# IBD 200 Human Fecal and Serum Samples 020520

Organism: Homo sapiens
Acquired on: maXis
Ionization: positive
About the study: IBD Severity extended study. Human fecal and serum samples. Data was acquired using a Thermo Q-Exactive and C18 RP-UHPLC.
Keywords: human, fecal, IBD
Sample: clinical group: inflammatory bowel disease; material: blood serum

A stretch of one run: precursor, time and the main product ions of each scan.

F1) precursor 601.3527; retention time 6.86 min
155.0101 [12.7]
234.1040 [2.9]
261.0398 [3.3]
267.2712 [5.4]
317.0625 [3.5]
335.0758 [6.4]
341.3038 [100.0]
342.3107 [17.6]
473.7436 [3.4]
570.8698 [3.5]

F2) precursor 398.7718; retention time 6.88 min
85.0277 [33.8]
86.0955 [17.1]
124.9971 [9.8]
163.0142 [10.8]
166.0599 [5.5]
313.2015 [8.1]
319.1931 [68.7]
320.1985 [21.5]
337.2045 [100.0]
338.2059 [16.2]

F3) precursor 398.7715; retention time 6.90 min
85.0277 [41.7]
86.0956 [17.6]
163.0127 [17.5]
295.1991 [14.4]
319.1922 [100.0]
320.1990 [23.4]
331.2190 [19.5]
337.2035 [77.8]
338.2072 [17.8]
355.2159 [14.6]

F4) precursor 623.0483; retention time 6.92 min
351.9581 [10.2]
393.9716 [14.3]
413.9778 [14.1]
415.9730 [9.9]
457.9832 [10.2]
475.9951 [19.5]
477.9927 [32.1]
540.0049 [100.0]
541.0038 [14.8]
558.0146 [43.5]

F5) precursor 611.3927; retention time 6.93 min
104.1075 [100.0]
146.9826 [70.3]
297.1727 [92.6]
477.2240 [96.3]
558.3566 [86.4]

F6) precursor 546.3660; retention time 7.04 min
86.0956 [6.7]
104.1058 [54.6]
105.1100 [3.8]
146.9796 [20.2]
341.3026 [24.1]
342.3091 [4.4]
443.2510 [4.4]
487.2780 [100.0]
488.2831 [27.2]
489.2776 [3.1]

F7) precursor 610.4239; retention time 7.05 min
104.1054 [90.9]
105.1089 [7.5]
477.2321 [6.1]
487.2805 [15.0]
506.2955 [16.4]
510.7612 [8.9]
511.2701 [17.3]
546.3553 [60.6]
562.3192 [25.9]
608.3220 [100.0]

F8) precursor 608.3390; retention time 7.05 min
86.0937 [12.0]
104.1063 [100.0]
180.9594 [10.1]
487.2774 [26.1]
488.2844 [13.3]
506.2916 [30.7]
510.7665 [12.1]
547.3556 [14.4]
562.3179 [20.3]
563.3188 [14.2]

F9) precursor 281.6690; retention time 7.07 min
104.1059 [50.9]
112.9903 [49.4]
124.9979 [12.1]
131.0008 [15.4]
136.9292 [13.5]
162.9448 [21.7]
180.9558 [20.1]
184.0720 [100.0]
192.9563 [14.1]
240.1006 [12.1]

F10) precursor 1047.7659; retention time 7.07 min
104.1061 [10.0]
184.0732 [3.1]
506.3642 [2.2]
524.3704 [100.0]
525.3733 [24.9]
526.3784 [5.1]
546.3543 [7.1]
547.3500 [2.8]
627.4708 [7.2]

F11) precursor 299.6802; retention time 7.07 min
104.1059 [37.5]
112.9901 [60.3]
124.9967 [17.4]
136.9313 [16.1]
158.0411 [17.2]
162.9474 [14.2]
184.0727 [100.0]
192.9548 [20.9]
210.9680 [22.5]
296.0578 [16.1]

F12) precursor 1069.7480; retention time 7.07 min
104.1063 [45.1]
105.1105 [3.8]
271.1740 [5.0]
487.2725 [3.6]
524.3575 [2.7]
538.3910 [3.8]
546.3519 [100.0]
547.3514 [18.5]
548.3552 [8.0]
780.5459 [2.7]

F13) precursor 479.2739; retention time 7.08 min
59.0513 [35.8]
104.1038 [100.0]
184.0733 [49.1]
341.0821 [38.8]

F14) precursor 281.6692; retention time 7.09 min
86.0963 [28.1]
104.1067 [49.8]
112.9905 [51.2]
130.9996 [17.8]
139.0300 [16.7]
162.9443 [28.7]
180.9557 [27.1]
184.0713 [100.0]
192.9563 [24.7]
210.9647 [18.9]

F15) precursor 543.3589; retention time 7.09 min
86.0949 [3.5]
104.1059 [53.6]
146.9834 [3.6]
341.3053 [3.2]
487.2797 [100.0]
488.2851 [14.7]
506.3637 [5.7]
513.8097 [3.6]
514.3017 [2.8]

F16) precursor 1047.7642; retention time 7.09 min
104.1053 [24.8]
506.3651 [4.6]
524.3720 [100.0]
525.3768 [26.6]
546.3585 [12.1]
547.3508 [3.7]
627.4716 [5.8]
780.5496 [5.2]

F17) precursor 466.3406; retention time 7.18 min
95.0836 [5.8]
98.9847 [9.4]
124.9987 [9.0]
155.0094 [10.9]
175.1085 [5.9]
294.3130 [100.0]
295.3193 [24.1]
312.3257 [14.1]
313.3322 [8.3]
392.2904 [6.7]

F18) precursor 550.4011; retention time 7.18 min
104.1066 [30.2]
172.9918 [3.7]
184.0717 [100.0]
185.0760 [10.4]
258.1132 [8.9]
359.2251 [5.8]
420.2615 [3.9]
443.2448 [4.6]
548.6763 [4.2]

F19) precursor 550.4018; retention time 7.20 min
86.0974 [9.7]
104.1055 [27.2]
124.9994 [11.5]
184.0720 [100.0]
185.0742 [6.7]
258.1133 [7.7]
337.2009 [8.9]
343.1877 [5.1]
488.2730 [6.8]
532.3776 [5.6]

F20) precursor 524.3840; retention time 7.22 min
86.0983 [10.1]
104.1060 [28.3]
105.1086 [4.4]
124.9989 [14.9]
162.9470 [4.3]
184.0717 [100.0]
319.1935 [4.4]
341.3085 [6.0]
381.2329 [4.2]
506.3517 [4.8]

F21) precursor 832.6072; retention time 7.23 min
146.9819 [11.5]
184.0719 [100.0]
478.3292 [9.2]
576.2673 [14.1]
577.2576 [8.9]
649.5176 [8.6]
650.5268 [8.7]
652.6111 [9.4]
774.5098 [9.5]
830.5732 [13.7]

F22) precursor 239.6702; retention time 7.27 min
137.0708 [15.6]
154.1115 [13.4]
157.0907 [16.0]
165.1033 [22.8]
167.0739 [14.0]
190.1048 [14.7]
196.1047 [18.8]
203.1187 [13.1]
204.1175 [100.0]
218.1333 [43.0]

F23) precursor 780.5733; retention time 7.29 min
86.0959 [7.1]
146.9805 [28.4]
184.0725 [100.0]
185.0752 [5.4]
575.5043 [13.3]
576.5015 [5.3]
597.4838 [27.2]
598.4911 [11.6]
721.4781 [24.9]
722.4803 [13.3]

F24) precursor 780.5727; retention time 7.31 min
86.0955 [6.7]
146.9816 [22.9]
184.0719 [100.0]
185.0750 [6.4]
502.3307 [3.6]
575.5040 [13.4]
597.4859 [35.0]
598.4892 [10.3]
721.4789 [28.1]
722.4858 [15.3]

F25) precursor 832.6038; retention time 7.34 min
86.0937 [8.3]
146.9839 [8.7]
184.0732 [100.0]
185.0732 [8.7]
502.3331 [10.9]
575.5117 [16.4]
576.2584 [7.9]
649.5122 [12.0]
776.5835 [13.8]
780.5515 [9.5]

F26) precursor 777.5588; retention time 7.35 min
146.9787 [8.2]
184.0720 [99.6]
185.0752 [14.6]
575.5016 [14.0]
597.4890 [24.9]
721.4777 [100.0]
722.4764 [34.2]
774.5333 [12.4]
774.6179 [9.9]
775.5312 [8.0]

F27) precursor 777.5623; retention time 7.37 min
184.0724 [100.0]
448.7053 [8.5]
575.5058 [8.2]
576.5088 [8.3]
597.4924 [25.6]
721.4759 [92.7]
722.4816 [35.3]
723.4855 [12.1]
774.5342 [8.8]
775.5774 [10.1]

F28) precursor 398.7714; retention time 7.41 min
86.0955 [13.8]
125.0008 [7.6]
163.0144 [8.0]
184.0724 [6.8]
295.1943 [9.7]
319.1947 [70.2]
320.1963 [26.7]
331.2150 [6.5]
337.2044 [100.0]
338.2082 [24.8]

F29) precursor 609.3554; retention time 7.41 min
180.1024 [18.5]
478.3369 [27.9]
561.2917 [22.6]
606.3976 [100.0]
606.9105 [47.7]

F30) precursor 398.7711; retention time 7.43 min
86.0962 [8.9]
163.0135 [9.7]
295.1968 [4.9]
313.2026 [8.4]
319.1942 [66.9]
320.1978 [14.6]
331.2119 [5.5]
337.2039 [100.0]
338.2034 [15.5]
355.2161 [8.3]

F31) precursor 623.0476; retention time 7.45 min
184.0712 [18.7]
331.9512 [8.1]
393.9707 [19.6]
415.9735 [11.4]
455.9871 [22.6]
475.9931 [17.2]
477.9886 [35.0]
540.0063 [100.0]
541.0040 [14.0]
558.0170 [26.2]

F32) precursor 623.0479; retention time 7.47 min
184.0719 [18.2]
393.9688 [14.8]
413.9762 [11.2]
415.9758 [8.1]
455.9875 [13.4]
475.9934 [17.7]
477.9889 [33.6]
540.0057 [100.0]
541.0082 [11.1]
558.0159 [27.5]

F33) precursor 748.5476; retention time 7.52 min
93.0701 [8.9]
135.1197 [6.0]
184.0717 [100.0]
279.2642 [7.0]
364.2613 [8.8]
385.2760 [32.8]
386.2788 [10.9]
471.2917 [5.5]
603.5511 [13.6]
604.5401 [10.1]

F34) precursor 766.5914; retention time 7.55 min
146.9800 [6.3]
184.0720 [100.0]
185.0739 [13.4]
337.2018 [10.3]
467.2770 [5.5]
597.4875 [8.6]
625.5159 [6.0]
626.5344 [6.6]
627.5347 [5.0]
702.2326 [5.0]

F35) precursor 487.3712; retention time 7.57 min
97.1017 [40.8]
125.0961 [51.4]
126.0978 [28.4]
153.0919 [48.0]
171.1020 [100.0]
229.1443 [35.3]
239.1636 [36.0]
257.1699 [38.0]
400.1744 [25.7]
485.3109 [37.3]

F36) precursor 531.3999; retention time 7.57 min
361.2320 [100.0]
367.1989 [76.1]

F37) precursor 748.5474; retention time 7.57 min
184.0721 [100.0]
185.0711 [8.1]
361.2726 [10.0]
364.2601 [10.2]
385.2714 [33.1]
386.2837 [6.4]
392.2969 [6.8]
603.5406 [10.1]
604.5413 [16.2]
605.5427 [8.1]

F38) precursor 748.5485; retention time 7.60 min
184.0723 [100.0]
359.2567 [9.1]
361.2728 [15.8]
364.2610 [7.8]
385.2745 [44.6]
386.2701 [9.2]
603.5302 [12.6]
604.5344 [21.7]
605.5385 [6.6]
746.6070 [10.7]

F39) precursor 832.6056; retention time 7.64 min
146.9798 [12.9]
184.0726 [100.0]
575.5083 [8.2]
576.2466 [10.3]
649.5269 [11.5]
773.5074 [15.1]
774.5160 [10.7]
776.5973 [9.5]
780.5450 [9.1]
830.5666 [13.4]

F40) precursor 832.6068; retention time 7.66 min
146.9788 [10.0]
184.0721 [100.0]
575.5003 [13.2]
647.5161 [8.9]
649.5107 [19.6]
773.5032 [16.7]
774.5148 [9.4]
776.5916 [13.0]
780.5488 [10.6]
830.5642 [15.4]

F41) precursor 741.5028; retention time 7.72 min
121.0999 [6.1]
184.0716 [100.0]
257.1769 [9.0]
313.2733 [9.0]
599.5062 [22.5]
600.5082 [9.0]
601.5134 [5.0]
603.5374 [46.6]
604.5408 [16.1]
739.4434 [5.9]

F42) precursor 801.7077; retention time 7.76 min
184.0727 [100.0]
185.0803 [11.3]
478.3313 [3.6]
502.3327 [4.1]
506.3620 [4.2]
526.3233 [2.9]
621.4938 [6.3]
747.5097 [5.6]
799.6493 [3.9]

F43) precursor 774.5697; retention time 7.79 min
146.9803 [29.0]
184.0720 [100.0]
185.0765 [6.8]
385.2809 [9.3]
478.3293 [9.3]
502.3299 [12.7]
575.5013 [12.7]
597.4860 [14.3]
721.4804 [21.1]
772.6279 [5.1]

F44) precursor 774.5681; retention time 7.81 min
146.9796 [11.4]
164.0056 [7.0]
184.0734 [100.0]
185.0742 [11.3]
385.2679 [10.2]
478.3254 [13.4]
502.3272 [10.0]
575.5062 [13.6]
597.4869 [20.9]
721.4824 [24.7]

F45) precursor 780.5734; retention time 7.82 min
86.0958 [7.6]
146.9811 [26.1]
184.0726 [100.0]
185.0760 [3.9]
575.5048 [7.7]
597.4863 [24.5]
598.4905 [9.8]
721.4789 [20.0]
722.4828 [10.6]
723.4868 [3.9]

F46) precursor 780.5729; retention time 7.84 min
86.0960 [7.1]
146.9804 [22.5]
184.0723 [100.0]
185.0759 [4.1]
575.5034 [9.4]
597.4883 [18.2]
598.4888 [10.4]
721.4805 [22.2]
722.4853 [7.9]
723.4913 [3.8]

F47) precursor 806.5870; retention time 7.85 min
184.0723 [100.0]
185.0760 [2.5]
750.5665 [2.7]
780.5499 [3.7]
802.6932 [2.4]
803.6982 [2.7]
804.5559 [11.8]

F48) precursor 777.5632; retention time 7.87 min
86.0967 [10.4]
184.0733 [100.0]
385.2743 [10.0]
597.4880 [23.4]
721.4794 [93.8]
722.4850 [36.9]
774.5339 [9.4]
774.6021 [8.6]
775.5336 [9.2]
777.5520 [11.0]

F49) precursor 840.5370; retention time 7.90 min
184.0717 [100.0]
597.4838 [16.9]
721.4747 [10.5]
722.4769 [10.5]
780.5503 [53.2]
781.5540 [40.4]
782.5549 [14.6]
836.6647 [11.7]
838.5023 [13.2]
838.6339 [11.7]

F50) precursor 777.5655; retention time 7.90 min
146.9816 [8.8]
184.0726 [100.0]
385.2682 [14.7]
597.4877 [21.7]
721.4790 [67.8]
722.4805 [25.8]
774.5421 [17.5]
774.5992 [9.0]
775.5514 [9.3]
775.5993 [8.8]

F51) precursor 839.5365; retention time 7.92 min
184.0728 [81.7]
478.3271 [15.4]
575.5008 [18.6]
576.5051 [15.5]
721.4771 [16.7]
776.6098 [12.7]
780.5522 [100.0]
781.5600 [24.4]
835.6735 [18.7]
836.6647 [22.8]

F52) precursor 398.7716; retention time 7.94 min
86.0956 [10.7]
163.0146 [21.6]
184.0720 [10.5]
295.1904 [7.7]
319.1942 [84.1]
320.1982 [13.9]
331.2143 [11.5]
337.2038 [100.0]
338.2083 [10.1]
339.2155 [6.3]

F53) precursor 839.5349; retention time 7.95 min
184.0709 [100.0]
577.5231 [13.4]
652.5999 [14.0]
721.4760 [20.9]
776.5984 [30.6]
777.5954 [12.2]
780.5496 [62.8]
781.5652 [20.7]
835.6688 [13.7]
836.6591 [15.7]

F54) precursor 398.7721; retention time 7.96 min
86.0948 [20.6]
124.9974 [12.7]
163.0134 [9.4]
184.0704 [8.1]
313.1984 [7.9]
319.1933 [75.0]
320.1968 [17.5]
331.2150 [8.2]
337.2031 [100.0]
338.2083 [14.8]

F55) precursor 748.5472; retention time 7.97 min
184.0721 [100.0]
279.2673 [9.7]
361.2731 [35.4]
364.2577 [21.5]
385.2705 [92.3]
386.2839 [12.1]
392.2886 [9.2]
603.5332 [18.8]
604.5422 [24.6]
605.5443 [12.4]

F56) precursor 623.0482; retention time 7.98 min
393.9685 [12.0]
413.9770 [12.4]
415.9729 [13.2]
455.9918 [15.6]
475.9954 [22.0]
477.9902 [37.8]
478.9813 [9.0]
540.0050 [100.0]
541.0059 [11.2]
558.0194 [36.3]

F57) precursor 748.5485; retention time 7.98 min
95.0840 [11.1]
184.0719 [100.0]
185.0749 [8.5]
361.2728 [26.0]
364.2610 [12.5]
385.2730 [59.5]
386.2786 [18.9]
603.5298 [11.3]
604.5366 [21.9]
694.5186 [8.6]

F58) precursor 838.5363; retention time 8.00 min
86.0979 [12.2]
184.0719 [100.0]
575.4991 [21.7]
721.4716 [12.7]
776.5886 [19.9]
777.6064 [16.2]
780.5498 [56.0]
781.5546 [23.9]
782.5731 [14.7]
835.6585 [22.1]

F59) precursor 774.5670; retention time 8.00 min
86.0958 [5.4]
146.9803 [13.0]
184.0720 [100.0]
185.0763 [5.6]
385.2744 [11.0]
386.2788 [5.6]
478.3315 [6.5]
575.4999 [8.8]
597.4841 [14.7]
721.4796 [13.6]

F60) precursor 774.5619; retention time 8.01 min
86.0958 [6.5]
146.9803 [13.6]
184.0717 [100.0]
185.0776 [17.2]
385.2732 [20.8]
386.2801 [10.2]
502.3250 [4.8]
575.5006 [14.5]
597.4902 [22.7]
721.4778 [24.4]
